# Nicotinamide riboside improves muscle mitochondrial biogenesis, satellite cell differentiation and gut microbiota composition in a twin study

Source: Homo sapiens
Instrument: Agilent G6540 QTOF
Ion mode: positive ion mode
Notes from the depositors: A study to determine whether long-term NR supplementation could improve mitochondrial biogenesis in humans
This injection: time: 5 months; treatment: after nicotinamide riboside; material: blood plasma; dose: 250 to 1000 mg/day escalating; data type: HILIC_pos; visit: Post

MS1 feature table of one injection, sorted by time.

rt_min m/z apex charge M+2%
1.92 484.403 4.1e2 - -
1.92 198.159 3.8e2 - -
1.93 626.302 1.1e3 - -
1.93 304.154 6.2e2 - -
1.93 299.139 6.0e2 - -
1.94 221.169 9.8e2 - -
1.94 141.102 4.7e2 - -
1.94 214.180 4.6e2 - -
1.94 546.355 4.5e2 - -
1.94 153.138 4.3e2 - -
1.95 272.231 4.5e2 - -
1.95 808.583 4.5e2 - -
1.95 340.351 4.0e2 - -
1.95 313.328 4.0e2 - -
1.95 585.469 4.0e2 - -
1.96 664.457 1.5e3 - -
1.96 313.156 7.5e2 - -
1.96 175.080 6.8e2 - -
1.96 242.222 6.6e2 - -
1.96 385.347 5.0e2 - -
1.96 530.322 4.6e2 - -
1.96 206.116 4.4e2 - -
1.96 408.328 4.4e2 - -
1.98 112.039 9.5e2 - -
1.98 1051.576 9.0e2 1 -
1.98 285.296 7.3e2 - -
1.98 570.256 7.1e2 - -
1.98 90.935 6.6e2 - -
1.98 262.253 5.7e2 - -
1.98 145.076 4.7e2 - -
1.98 213.142 4.1e2 - -
1.98 429.335 3.9e2 - -
1.99 564.248 1.1e3 1 -
1.99 337.142 9.5e2 - -
1.99 409.371 9.5e2 - -
1.99 385.272 4.1e2 - -
2.00 266.222 8.4e2 - -
2.00 235.120 7.0e2 - -
2.00 312.156 6.1e2 - -
2.00 251.155 5.2e2 - -
2.00 615.184 4.7e2 - -
2.00 243.208 4.6e2 - -
2.00 354.337 3.9e2 - -
2.01 550.288 1.2e3 - -
2.01 1027.576 9.5e2 - -
2.01 422.348 5.4e2 - -
2.01 309.297 4.9e2 - -
2.01 1029.591 4.8e2 - -
2.01 806.575 4.1e2 - -
2.01 111.092 3.9e2 - -
2.02 601.265 2.2e3 1 14
2.02 540.248 9.6e2 - -
2.02 1003.581 7.7e2 1 -
2.02 529.309 7.6e2 - -
2.02 546.255 7.1e2 - -
2.02 210.160 6.2e2 - -
2.02 364.142 5.2e2 - -
2.02 287.171 4.7e2 - -
2.02 548.334 4.4e2 - -
2.02 440.384 4.3e2 - -
2.03 174.123 8.9e2 - -
2.03 237.233 6.6e2 - -
2.03 337.325 4.4e2 - -
2.04 534.317 1.5e3 1 -
2.04 239.150 9.0e2 - -
2.04 193.143 6.4e2 - -
2.04 272.234 5.1e2 - -
2.04 169.133 4.6e2 - -
2.04 364.311 4.6e2 - -
2.04 525.372 4.3e2 - -
2.04 659.515 4.2e2 - -
2.05 111.056 5.0e2 - -
2.05 171.149 4.9e2 - -
2.05 206.190 4.9e2 - -
2.05 304.213 4.8e2 - -
2.05 230.174 3.7e2 - -
2.06 227.174 1.5e3 - -
2.06 359.124 7.4e2 - -
2.06 280.237 5.2e2 - -
2.06 710.209 5.0e2 - -
2.06 198.160 4.8e2 - -
2.06 176.142 4.3e2 - -
2.06 136.049 3.8e2 - -
2.07 114.091 6.8e2 - -
2.07 520.279 5.5e2 - -
2.07 134.117 5.1e2 - -
2.07 983.612 4.9e2 - -
2.07 396.358 4.0e2 - -
2.08 226.179 7.7e2 - -
2.08 358.206 7.3e2 - -
2.08 213.198 7.2e2 - -
2.08 518.263 5.3e2 - -
2.08 133.075 5.2e2 - -
2.09 522.258 1.2e3 1 -
2.09 159.151 8.7e2 - -
2.09 351.329 7.1e2 - -
2.09 237.236 5.3e2 - -
2.09 378.179 5.1e2 - -
2.09 325.200 4.8e2 - -
2.09 410.348 4.7e2 - -
2.09 131.162 4.4e2 - -
2.09 180.101 4.1e2 - -
2.09 256.264 4.1e2 - -
2.10 551.210 1.9e3 - -
2.10 248.093 1.2e3 - -
2.10 285.298 8.7e2 - -
2.10 199.129 8.3e2 - -
2.10 229.199 5.9e2 - -
2.10 112.050 5.8e2 - -
2.10 372.274 5.5e2 - -
2.10 247.108 5.3e2 - -
2.10 563.250 5.2e2 - -
2.10 136.075 4.3e2 - -
2.11 130.050 2.0e3 - -
2.11 310.164 1.6e3 - -
2.11 485.355 4.3e2 - -
2.11 120.101 3.7e2 - -
2.12 339.345 1.9e3 - -
2.12 126.066 1.0e3 - -
2.12 364.306 4.8e2 - -
2.12 385.349 4.1e2 - -
2.13 195.148 6.2e2 - -
2.13 468.306 4.9e2 - -
2.13 313.328 4.0e2 - -
2.13 319.283 3.8e2 - -
2.14 212.141 7.7e2 - -
2.14 148.043 6.1e2 - -
2.14 243.205 5.7e2 - -
2.14 656.305 5.0e2 - -
2.14 300.198 4.8e2 - -
2.14 523.260 3.9e2 - -
2.14 251.185 3.8e2 - -
2.14 344.227 3.8e2 - -
2.15 298.114 1.7e3 - -
2.15 516.248 1.0e3 - -
2.15 272.232 6.7e2 - -
2.15 567.181 5.6e2 - -
2.15 236.939 4.9e2 - -
2.16 955.577 1.3e3 1 42
2.16 977.561 8.8e2 1 -
2.16 314.181 6.9e2 - -
2.16 141.103 5.7e2 - -
2.16 365.345 4.6e2 - -
2.16 429.341 3.8e2 - -
2.17 333.300 1.2e3 - -
2.17 357.687 9.0e2 - -
2.17 378.324 7.1e2 - -
2.17 166.073 5.0e2 - -
2.17 156.114 4.0e2 - -
2.17 208.170 4.0e2 - -
2.18 697.342 9.6e2 - -
2.18 538.539 6.6e2 - -
2.18 157.170 4.3e2 - -
2.18 244.261 3.8e2 - -
2.19 537.535 1.1e3 - -
2.19 378.325 8.6e2 - -
2.19 524.370 7.8e2 - -
2.19 522.351 7.0e2 - -
2.19 227.155 7.0e2 - -
2.20 144.103 1.2e3 - -
2.20 257.221 5.8e2 - -
2.20 440.379 5.5e2 - -
2.20 129.138 4.6e2 - -
2.20 318.179 4.0e2 - -
2.21 245.188 1.4e3 - -
2.21 309.299 5.7e2 - -
2.21 492.248 5.5e2 - -
2.21 196.147 4.1e2 - -
2.22 111.092 6.1e2 - -
2.22 484.399 4.7e2 - -
2.22 214.181 4.3e2 - -
2.22 708.495 4.3e2 - -
2.22 230.138 4.1e2 - -
2.23 498.257 1.0e3 - -
2.23 168.123 7.3e2 - -
2.23 283.175 6.6e2 - -
2.23 154.097 6.6e2 - -
2.23 347.315 5.6e2 - -
2.23 522.358 4.5e2 - -
2.23 386.123 4.1e2 - -
2.24 760.583 5.1e2 - -
2.24 454.373 4.4e2 - -
2.24 398.373 4.0e2 - -
2.25 482.326 4.6e2 - -
2.26 271.092 1.1e3 - -
2.26 484.390 3.7e2 - -
2.27 452.277 1.5e3 - -
2.27 336.317 1.0e3 - -
2.27 453.395 1.0e3 - -
2.27 541.450 7.5e2 - -
2.27 322.283 5.7e2 - -
2.27 474.259 4.9e2 - -
2.27 222.111 4.2e2 - -
2.28 296.149 1.4e3 - -
2.28 90.091 1.3e3 - -
2.28 299.141 1.0e3 1 -
2.28 680.340 6.4e2 - -
2.28 119.089 6.3e2 - -
2.28 172.098 4.5e2 - -
2.29 522.352 6.7e2 - -
2.29 702.536 6.1e2 - -
2.29 312.158 4.8e2 - -
2.31 364.341 1.8e3 - -
2.31 272.233 6.1e2 - -
2.31 257.224 5.1e2 - -
2.31 497.345 5.0e2 - -
2.31 90.935 4.9e2 - -
2.31 229.195 4.8e2 - -
2.32 109.075 6.6e2 - -
2.33 466.299 1.3e3 - -
2.33 488.280 4.7e2 - -
2.34 181.133 6.9e2 - -
2.34 528.429 4.6e2 - -
2.34 156.112 4.4e2 - -
2.35 250.144 1.4e3 - -
2.35 453.398 8.4e2 - -
2.35 142.097 4.4e2 - -
2.35 484.306 4.1e2 - -
2.35 199.180 3.9e2 - -
2.35 107.070 3.7e2 - -
2.36 282.279 8.6e2 - -
2.36 363.311 8.1e2 - -
2.36 148.112 4.3e2 - -
2.36 429.338 3.7e2 - -
2.37 707.491 7.4e2 - -
2.37 280.238 5.9e2 - -
2.37 760.579 5.4e2 - -
2.37 213.143 5.2e2 - -
2.37 679.511 4.9e2 - -
2.37 522.354 4.1e2 - -
2.37 518.319 3.8e2 - -
2.38 521.271 5.3e2 - -
2.38 270.154 5.1e2 - -
2.38 253.128 4.2e2 - -
2.38 398.372 3.8e2 - -
2.39 406.202 5.0e2 - -
2.39 111.055 4.6e2 - -
2.39 300.203 3.8e2 - -
2.40 289.292 5.1e2 - -
2.40 236.937 4.4e2 - -
2.40 408.329 4.3e2 - -
2.40 251.150 3.9e2 - -
2.41 469.390 1.1e3 - -
2.41 242.222 6.1e2 - -
2.41 317.149 5.9e2 - -
2.41 283.174 3.7e2 - -
2.43 195.185 7.6e2 - -
2.43 251.183 5.3e2 - -
2.43 585.475 5.1e2 - -
2.43 157.169 4.7e2 - -
2.43 759.570 4.5e2 - -
2.44 227.155 6.0e2 - -
2.44 172.097 4.9e2 - -
2.44 256.174 4.4e2 - -
2.44 386.128 4.2e2 - -
2.44 171.151 3.7e2 - -
2.45 316.322 6.0e2 - -
2.45 195.148 5.7e2 - -
2.46 523.285 6.6e2 - -
2.46 162.127 6.2e2 - -
2.46 290.286 5.0e2 - -
2.46 283.178 4.0e2 - -
2.47 146.117 7.0e2 - -
2.47 326.145 6.1e2 - -
2.47 688.521 5.8e2 - -
2.47 422.347 4.6e2 - -
2.48 193.142 5.8e2 - -
2.48 229.199 5.0e2 - -
2.48 214.178 4.9e2 - -
2.48 528.437 4.4e2 - -
2.48 155.117 3.8e2 - -
2.49 336.315 9.3e2 - -
2.49 257.223 5.9e2 - -
2.50 384.347 1.3e3 - -
2.50 239.147 6.7e2 - -
2.50 316.318 5.8e2 - -
2.50 156.111 5.0e2 - -
2.50 199.181 3.9e2 - -
2.50 80.947 3.9e2 - -
2.51 448.306 1.1e3 - -
2.52 226.180 7.7e2 - -
2.52 430.292 4.6e2 - -
2.54 243.207 6.3e2 - -
2.54 197.127 4.5e2 - -
2.54 167.154 4.5e2 - -
2.55 260.151 1.0e3 - -
2.55 351.330 7.2e2 - -
2.55 488.298 6.3e2 - -
2.55 334.137 4.7e2 - -
2.55 429.340 4.0e2 - -
2.56 90.935 5.5e2 - -
2.56 168.120 4.2e2 - -
2.56 319.287 4.0e2 - -
2.56 337.315 4.0e2 - -
2.57 440.379 5.5e2 - -
2.57 365.343 5.2e2 - -
2.57 645.496 4.6e2 - -
2.57 522.354 4.2e2 - -
2.57 710.206 4.0e2 - -
2.57 472.372 3.9e2 - -
2.58 114.127 6.5e2 - -
2.58 708.497 5.5e2 - -
2.58 524.372 5.4e2 - -
2.59 279.172 1.4e3 - -
2.59 259.014 1.1e3 - -
2.59 300.039 4.3e2 - -
2.59 396.358 4.2e2 - -
2.59 288.089 4.2e2 - -
2.59 406.328 4.1e2 - -
2.59 266.174 3.8e2 - -
2.60 194.118 2.0e3 - -
2.60 190.051 1.0e3 - -
2.60 312.155 6.5e2 - -
2.60 139.049 4.3e2 - -
2.60 152.100 4.2e2 - -
2.61 302.198 8.7e2 - -
2.61 538.538 6.0e2 - -
2.61 615.491 5.6e2 - -
2.61 195.147 4.8e2 - -
2.61 354.341 4.6e2 - -
2.61 280.237 4.6e2 - -
2.62 105.954 1.5e3 - -
2.62 122.081 1.3e3 - -
2.62 243.134 7.6e2 - -
2.62 105.042 5.9e2 - -
2.62 659.512 5.8e2 - -
2.62 142.098 5.4e2 - -
2.62 119.089 5.3e2 - -
2.63 322.285 7.2e2 - -
2.63 759.573 3.9e2 - -
2.63 136.052 3.9e2 - -
2.63 484.401 3.9e2 - -
2.63 356.079 3.7e2 - -
2.64 212.144 1.1e3 - -
2.64 409.371 1.0e3 - -
2.64 110.059 4.6e2 - -
2.64 115.087 4.5e2 - -
2.65 262.253 7.0e2 - -
2.65 229.198 6.0e2 - -
2.65 145.096 3.9e2 - -
2.66 124.038 4.8e2 - -
2.66 155.118 4.7e2 - -
2.67 209.102 1.3e3 - -
2.67 537.535 1.0e3 - -
2.67 231.084 8.3e2 - -
2.67 158.117 6.8e2 - -
2.67 385.350 4.7e2 - -
2.67 146.117 4.7e2 - -
2.67 440.384 4.4e2 - -
2.68 300.204 4.7e2 - -
2.68 250.179 4.3e2 - -
2.68 364.143 3.7e2 - -
2.69 299.139 8.6e2 - -
2.69 158.067 4.3e2 - -
2.69 208.169 4.0e2 - -
2.69 265.117 3.9e2 - -
2.70 336.319 8.0e2 - -
2.70 168.123 5.1e2 - -
2.71 272.235 6.2e2 - -
2.71 422.348 5.0e2 - -
2.71 410.347 4.2e2 - -
2.71 224.131 3.8e2 - -
2.72 239.149 8.5e2 - -
2.72 285.300 7.5e2 - -
2.72 391.284 6.9e2 - -
2.72 325.203 4.0e2 - -
2.73 111.055 5.3e2 - -
2.73 372.274 5.2e2 - -
2.73 682.356 4.1e2 - -
2.73 89.059 3.8e2 - -
2.74 336.312 9.3e2 - -
2.74 391.339 8.3e2 - -
2.74 213.143 4.6e2 - -
2.74 192.102 4.5e2 - -
2.75 212.145 1.1e3 - -
2.75 266.226 5.6e2 - -
2.75 156.113 5.2e2 - -
2.75 172.097 5.2e2 - -
2.75 347.315 3.9e2 - -
2.76 109.076 5.1e2 - -
2.76 665.463 4.0e2 - -
2.77 226.160 1.1e3 - -
2.78 274.015 5.3e2 - -
2.78 200.164 4.7e2 - -
2.78 365.343 4.4e2 - -
2.78 211.141 3.8e2 - -
2.79 212.144 1.0e3 - -
2.79 337.143 7.8e2 - -
2.79 537.532 7.3e2 - -
2.79 316.321 7.1e2 - -
2.79 229.198 5.9e2 - -
2.80 395.357 1.2e3 - -
2.80 318.191 9.3e2 - -
2.80 158.153 6.0e2 - -
2.80 386.124 5.9e2 - -
2.80 522.353 5.0e2 - -
2.80 651.536 4.6e2 - -
2.80 153.138 4.5e2 - -
2.80 933.542 4.0e2 - -
2.81 490.207 7.7e2 - -
